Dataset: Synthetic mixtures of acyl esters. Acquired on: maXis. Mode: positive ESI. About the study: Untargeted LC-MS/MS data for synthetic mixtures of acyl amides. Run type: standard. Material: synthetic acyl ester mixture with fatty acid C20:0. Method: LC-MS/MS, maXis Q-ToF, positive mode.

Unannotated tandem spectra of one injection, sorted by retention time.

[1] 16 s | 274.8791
- vs [>60%]: 273.1657
- m [5-25%]: 273.1310

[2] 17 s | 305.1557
- vs [>60%]: 305.1562
- m [5-25%]: 165.0045 170.9537 183.0140 212.2360
- w [<5%]: 146.9935 147.9938 148.9359 148.9905 150.9283 151.0691 152.9400 155.0198 158.9618 166.0084 167.0018 167.0833 179.0134 184.0186 213.2387 225.0075 227.0042 233.1486 243.0174 303.1405 303.1781

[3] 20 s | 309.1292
- vs [>60%]: 152.9429 170.9534 188.9641
- s [25-60%]: 154.9404 172.9502
- m [5-25%]: 190.9613 206.9738 248.9689
- w [<5%]: 230.9579

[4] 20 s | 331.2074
- vs [>60%]: 331.2076
- s [25-60%]: 178.9431 196.9552
- m [5-25%]: 152.9664 156.9704 158.9529 168.9580 172.8704 172.9129 174.8681 176.9075 190.9195 194.9242 210.0555 218.9545 229.0412 240.2662 329.1942 329.2283
- w [<5%]: 149.0575 150.9718 170.9143 174.9835 176.9530 181.0062 209.0588

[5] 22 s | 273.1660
- vs [>60%]: 166.9943 194.9884 273.1658
- s [25-60%]: 150.9989 185.0042
- m [5-25%]: 148.9821 151.9592 157.0104 159.0052 195.9930 196.9872 213.0000

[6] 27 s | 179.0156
- vs [>60%]: 159.0043
- s [25-60%]: 174.9825
- m [5-25%]: 156.9705 157.0085 161.0011
- w [<5%]: 158.0118 175.9824

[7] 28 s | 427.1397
- vs [>60%]: 253.0681
- s [25-60%]: 181.0107 199.0211 235.0575
- m [5-25%]: 155.0226 157.0135 165.0152 183.0036 191.0610 193.0599 209.0701 211.0547 215.0265 233.0672 236.0623 245.0700 247.1075 254.0725 255.0655 269.0916 271.0889 281.1405 288.1409 347.1498 355.2663
- w [<5%]: 163.0717 190.9430

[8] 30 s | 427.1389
- vs [>60%]: 253.0674
- s [25-60%]: 181.0085 235.0567
- m [5-25%]: 155.0204 157.0133 165.0126 191.0564 193.0601 199.0210 209.0673 211.0575 236.0596 237.0526 245.1234 251.0800 254.0679 255.0667 269.0871 287.1347 291.0957 347.1404 356.2605
- w [<5%]: 263.0755 287.1661 289.1285 306.1336 348.1476 355.2643

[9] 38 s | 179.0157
- vs [>60%]: 159.0055
- m [5-25%]: 157.0085 160.0043 174.9817

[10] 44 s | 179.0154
- vs [>60%]: 159.0054
- m [5-25%]: 157.0105 174.9877
- w [<5%]: 156.9726 161.0035 168.9591

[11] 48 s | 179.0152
- vs [>60%]: 159.0055
- m [5-25%]: 156.9734 157.0112 174.9827

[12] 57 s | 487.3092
- vs [>60%]: 355.2621
- s [25-60%]: 356.2682
- m [5-25%]: 199.1502 213.1610 247.1703 261.1829 337.2522 373.2739
- w [<5%]: 147.1161 157.0972 183.1141 185.1334 209.1350 227.1388 245.1517 357.2639 374.2750

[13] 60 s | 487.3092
- vs [>60%]: 355.2630
- s [25-60%]: 356.2678
- m [5-25%]: 147.1142 213.1624 245.1498 337.2471 373.2737
- w [<5%]: 159.1133 161.1285 189.1600 199.1390 215.1756 227.1746 248.1811 261.1867 273.1812 319.2369 357.2695 425.2745 426.2694

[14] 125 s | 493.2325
- vs [>60%]: 355.2159
- s [25-60%]: 337.2046
- m [5-25%]: 223.0997 259.1196 319.1945 338.2065 339.0482 356.2187 373.2258
- w [<5%]: 241.1093 260.1215 321.2243 357.2257

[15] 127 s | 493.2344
- vs [>60%]: 355.2142
- s [25-60%]: 259.1197 337.2054
- m [5-25%]: 241.1099 319.1890 338.2056 356.2163 357.2178 373.2247 415.2240
- w [<5%]: 260.1244 339.2280 479.2008

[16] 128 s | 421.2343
- vs [>60%]: 341.0927
- m [5-25%]: 152.0611 247.0492 342.0980 421.2354
- w [<5%]: 228.0960 265.0580 343.1024 403.2262

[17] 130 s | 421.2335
- vs [>60%]: 341.0918
- s [25-60%]: 342.0965
- m [5-25%]: 153.0657 165.0674 167.0852 168.0835 247.0509 421.2299
- w [<5%]: 152.0626 228.0930 251.0463 265.0600 403.2336

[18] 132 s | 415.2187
- vs [>60%]: 341.0926
- s [25-60%]: 337.2045 355.2143
- m [5-25%]: 153.0612 233.0355 241.1079 247.0494 259.1191 260.1228 277.1337 319.1927 337.1404 338.2097 374.2285

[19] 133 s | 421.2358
- vs [>60%]: 341.0919
- s [25-60%]: 342.0947
- m [5-25%]: 152.0578 247.0495 421.2337
- w [<5%]: 153.0686 167.0824 229.0380 233.0338 343.1051

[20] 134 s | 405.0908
- vs [>60%]: 327.0764
- m [5-25%]: 153.0674 233.0358 251.0437 328.0802
- w [<5%]: 152.0541 215.0242 229.0976 252.0469 325.1936 329.0800

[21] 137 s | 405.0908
- vs [>60%]: 327.0772
- m [5-25%]: 153.0678 233.0363 251.0453 328.0807
- w [<5%]: 229.0977 329.0843

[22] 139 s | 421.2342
- vs [>60%]: 341.0926
- s [25-60%]: 342.0965
- m [5-25%]: 153.0674 167.0824 247.0520 421.2361
- w [<5%]: 152.0600 265.0615 277.1351 343.0971

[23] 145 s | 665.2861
- vs [>60%]: 325.1975
- m [5-25%]: 326.2001 339.2144 340.2162 355.2137 365.1346
- w [<5%]: 327.1992 663.4562

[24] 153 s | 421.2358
- vs [>60%]: 341.0932
- s [25-60%]: 342.0961
- m [5-25%]: 152.0611 167.0827 247.0542 265.0618 343.0977 421.2349
- w [<5%]: 228.0928 229.0349 233.0335 251.0418

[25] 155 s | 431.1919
- vs [>60%]: 355.1099
- m [5-25%]: 261.0636 335.1683 353.1766 355.1873 356.1135 429.3200
- w [<5%]: 166.0755 283.1098

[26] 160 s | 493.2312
- vs [>60%]: 355.2146
- s [25-60%]: 337.2048 339.2199 357.2289 375.2391
- m [5-25%]: 241.1104 259.1216 319.1927 321.2115 338.2060 340.2225 356.2167 358.2332 373.2212 417.2295
- w [<5%]: 223.0995 321.2466 322.2078 374.2213 376.2484 435.2495

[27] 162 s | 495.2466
- vs [>60%]: 355.2145
- s [25-60%]: 259.1194 337.2038 339.2185 357.2302 375.2417
- m [5-25%]: 260.1210 319.1908 321.2083 338.2064 340.2195 356.2189 358.2343 359.2158 373.2267 415.2204 421.2336
- w [<5%]: 241.1047 376.2400 417.2310

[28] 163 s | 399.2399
- vs [>60%]: 341.0937
- s [25-60%]: 321.2294 342.0978
- m [5-25%]: 152.0636 165.0695 167.0848 228.0937 229.0385 247.0493 265.0567 339.1603 339.2361 340.1574 340.2373 341.1716 341.2443 357.2413 383.2399

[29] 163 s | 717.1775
- vs [>60%]: 355.2134
- s [25-60%]: 356.2200 377.0883 637.4689
- m [5-25%]: 259.1167 337.2032 338.2080 339.2195 357.2342 359.2144 363.0789 365.1350 373.2245 374.2278 375.2405 378.0932 421.2363 639.4839
- w [<5%]: 355.1107 358.2426 376.2446 377.2633 415.2260 638.4770 640.4967

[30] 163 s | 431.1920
- vs [>60%]: 355.1094
- m [5-25%]: 335.1665 337.1816 353.1761 355.1940 356.1141 429.3191
- w [<5%]: 242.1091 247.0540 261.0687 336.1659 349.1685 351.1706

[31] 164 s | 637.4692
- vs [>60%]: 337.2045 341.0939 355.2141
- s [25-60%]: 356.2170
- m [5-25%]: 259.1205 283.1162 295.1482 319.1875 321.2378 338.2132 339.2152 342.0949 343.2196 357.2340 359.2051 373.2245 375.2423 635.4534

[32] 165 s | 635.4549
- vs [>60%]: 355.2127
- s [25-60%]: 337.2051
- m [5-25%]: 237.1096 259.1235 295.1547 319.1907 338.2104 341.0916 356.2150 357.2237 373.2260 633.3317 635.4529
- w [<5%]: 293.1815 295.1849 339.2251

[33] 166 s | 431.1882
- vs [>60%]: 355.1091
- m [5-25%]: 166.0776 335.1645 353.1786 355.1883 356.1113 429.3196
- w [<5%]: 242.1061 247.0521 261.0677 273.1347 291.1481 333.1493 336.1657 337.1797 351.1654 354.1770

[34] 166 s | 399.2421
- vs [>60%]: 341.0923
- m [5-25%]: 152.0596 247.0493 265.0620 321.2335 322.2267 323.2515 339.1612 339.2399 341.2529 342.0970
- w [<5%]: 233.0344 340.2403 357.1972 357.2475 359.2571 397.2987

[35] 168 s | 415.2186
- vs [>60%]: 341.0938
- s [25-60%]: 337.2040 355.1072 355.2134
- m [5-25%]: 152.0571 165.0663 228.0924 241.1091 247.0468 259.1210 319.1931 321.2079 338.2090 339.2191 356.2163 357.2272 373.2293
- w [<5%]: 167.0830 251.0431 356.1127 375.2367

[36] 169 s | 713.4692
- vs [>60%]: 355.2153
- m [5-25%]: 337.2037 356.2185 373.2221 635.4567 636.4639
- w [<5%]: 259.1189 355.1089 357.2216 374.2284 637.4729

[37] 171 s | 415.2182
- vs [>60%]: 341.0930
- m [5-25%]: 152.0604 167.0835 247.0507 259.1184 265.0617 337.2043 355.1102 355.2137
- w [<5%]: 165.0675 229.0385 233.0369 241.1084 319.1917 338.2074 357.2292

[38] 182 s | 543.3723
- vs [>60%]: 411.3261
- s [25-60%]: 412.3300
- m [5-25%]: 145.0980 159.1173 199.1459 211.1459 213.1620 227.1407 227.1790 319.2416 337.2527 355.2651 413.3343 429.3367
- w [<5%]: 147.1170 209.1259 255.1774 303.2291 317.2483 320.2468

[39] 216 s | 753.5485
- vs [>60%]: 381.2610 395.2772
- s [25-60%]: 382.2635
- m [5-25%]: 393.2613 396.2828 397.2824
- w [<5%]: 183.0979 383.2697 393.2176 397.2318 399.2202 415.2339

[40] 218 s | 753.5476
- vs [>60%]: 381.2603 395.2764
- s [25-60%]: 382.2653
- m [5-25%]: 393.2627 396.2791 397.2371
- w [<5%]: 383.2686 415.2379

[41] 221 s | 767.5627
- vs [>60%]: 395.2772
- m [5-25%]: 367.2507 379.2830 396.2816 397.2776 425.2143

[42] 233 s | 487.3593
- vs [>60%]: 487.3606
- m [5-25%]: 159.0055 287.1488

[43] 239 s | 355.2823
- vs [>60%]: 355.2828
- m [5-25%]: 149.1315

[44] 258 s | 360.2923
- vs [>60%]: 282.2780
- s [25-60%]: 247.2421 265.2537
- m [5-25%]: 149.1303 150.1360 153.1254 156.1380 163.1463 165.1620 167.1444 177.1612 184.1662 212.1984 223.2047 240.2666 248.2514 266.2526 268.2989 283.2841
- w [<5%]: 151.1522 181.1602 184.2042 198.1835 241.2629 269.3050 284.2908

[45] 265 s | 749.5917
- vs [>60%]: 363.2850 409.2914
- s [25-60%]: 410.2939 423.3071
- m [5-25%]: 364.2863 376.3232 395.2780 405.3092 407.2713 411.2961 469.3235
- w [<5%]: 323.1565 355.2172 407.3099 413.2967 424.3300 747.3956

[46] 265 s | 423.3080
- vs [>60%]: 366.3708
- s [25-60%]: 408.3928 423.3086
- m [5-25%]: 237.1067 259.1217 325.2051 355.2233 365.3873 367.3766 409.3996 421.2990

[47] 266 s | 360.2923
- vs [>60%]: 282.2777
- s [25-60%]: 247.2412
- m [5-25%]: 149.1301 153.1255 163.1454 167.1399 170.1487 177.1614 184.1691 191.1790 192.1813 205.1933 212.1955 226.2121 248.2424 265.2522 266.2541 268.2991 283.2809 284.2952
- w [<5%]: 184.2037

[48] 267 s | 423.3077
- vs [>60%]: 366.3720 423.3099
- s [25-60%]: 408.3957
- m [5-25%]: 209.0771 211.1292 307.1834 325.2059 355.2192 365.3862 367.3768 409.3984 421.2044

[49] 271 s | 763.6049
- vs [>60%]: 363.2866 423.3066
- s [25-60%]: 424.3088
- m [5-25%]: 364.2905 395.2776
- w [<5%]: 339.2346 376.3237 396.2789 409.2964 425.3119

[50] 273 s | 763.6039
- vs [>60%]: 363.2858 423.3071
- s [25-60%]: 424.3123
- m [5-25%]: 364.2899
- w [<5%]: 409.2921 425.3156

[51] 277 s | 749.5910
- vs [>60%]: 409.2924
- m [5-25%]: 363.2870 364.2879 410.2951 411.2981
